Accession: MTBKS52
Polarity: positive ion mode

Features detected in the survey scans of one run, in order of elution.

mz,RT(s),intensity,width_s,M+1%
139.472,1072,1.5e1,3,-
427.731,1072,1.3e1,4,-
546.621,1073,2.5e1,5,-
339.806,1073,1.7e1,4,-
425.733,1073,5.0e1,4,-
174.957,1073,3.0e1,4,-
348.776,1073,1.3e1,4,-
131.935,1074,5.0e1,5,-
286.878,1074,4.1e1,3,-
133.932,1074,3.9e1,4,-
426.744,1074,2.4e1,4,-
140.957,1074,3.6e1,4,-
110.967,1074,1.1e1,5,-
199.983,1075,3.0e1,7,-
102.016,1075,1.9e1,4,-
236.933,1075,1.1e1,3,-
145.934,1075,4.1e1,15,-
145.937,1076,4.4e1,5,-
143.967,1076,3.5e1,10,-
137.989,1076,1.9e1,6,-
138.994,1076,1.5e1,5,-
109.029,1076,1.3e1,6,-
169.982,1076,5.5e1,12,-
139.967,1076,4.5e1,3,-
126.966,1076,3.2e1,5,-
375.793,1076,1.5e1,3,-
180.985,1076,1.2e1,4,-
387.798,1076,1.1e1,4,-
462.806,1076,7.2e0,4,-
453.763,1077,5.8e1,3,-
169.978,1077,5.7e1,11,-
112.964,1077,5.1e1,22,-
149.957,1077,4.2e1,12,-
110.525,1077,4.0e1,11,-
494.773,1077,2.7e1,3,-
300.881,1077,2.2e1,4,-
408.770,1077,5.4e1,4,-
146.974,1077,2.0e1,9,-
111.522,1077,1.5e1,10,-
156.972,1078,5.4e1,12,-
102.019,1078,2.4e1,11,-
163.992,1078,1.6e1,5,-
208.932,1078,1.0e1,8,-
408.766,1078,4.7e1,15,-
492.697,1078,9.1e0,4,-
287.881,1079,5.2e1,4,-
148.973,1079,1.6e1,9,-
125.477,1079,1.4e1,13,-
165.986,1079,1.4e1,4,-
480.682,1079,9.1e0,4,-
131.933,1079,2.1e1,4,-
576.636,1079,1.7e1,5,-
103.963,1080,1.1e1,10,-
293.842,1080,3.3e1,4,-
176.974,1080,1.7e1,7,-
223.910,1080,1.4e1,4,-
140.997,1080,1.1e1,4,-
195.914,1080,1.0e1,3,-
185.961,1081,3.5e1,5,-
131.970,1081,2.9e1,8,-
410.752,1081,2.5e1,3,-
127.463,1081,2.1e1,11,-
199.990,1081,1.9e1,3,-
109.023,1081,1.5e1,4,-
105.963,1081,7.1e0,4,-
650.583,1081,7.1e0,4,-
165.446,1082,2.9e1,6,-
263.851,1082,2.4e1,5,-
133.972,1082,1.5e1,6,-
166.446,1082,9.1e0,7,-
579.619,1082,8.6e0,4,-
420.758,1082,1.6e1,3,-
414.726,1083,4.9e1,5,-
185.917,1083,2.1e1,6,-
183.986,1083,1.8e1,6,-
206.431,1083,1.2e1,4,-
124.961,1083,1.0e1,3,-
206.918,1083,8.1e0,3,-
303.873,1083,4.8e1,6,-
310.838,1083,3.4e1,13,-
363.777,1083,3.1e1,5,-
500.734,1083,1.0e1,4,-
498.663,1083,8.0e0,4,-
305.859,1084,4.0e1,3,-
318.781,1084,1.5e1,3,-
130.011,1084,1.1e1,4,-
293.834,1084,3.9e1,6,-
338.830,1084,3.4e1,6,-
100.516,1084,1.9e1,7,-
134.477,1084,1.4e1,7,-
241.380,1084,9.1e0,4,-
334.860,1085,5.4e1,12,-
165.450,1085,3.5e1,13,-
117.942,1085,2.5e1,7,-
382.774,1085,9.2e0,5,-
203.901,1085,6.1e0,4,-
169.978,1086,2.6e1,2,-
385.812,1086,2.0e1,3,-
199.982,1086,1.3e1,4,-
276.884,1086,2.0e1,3,-
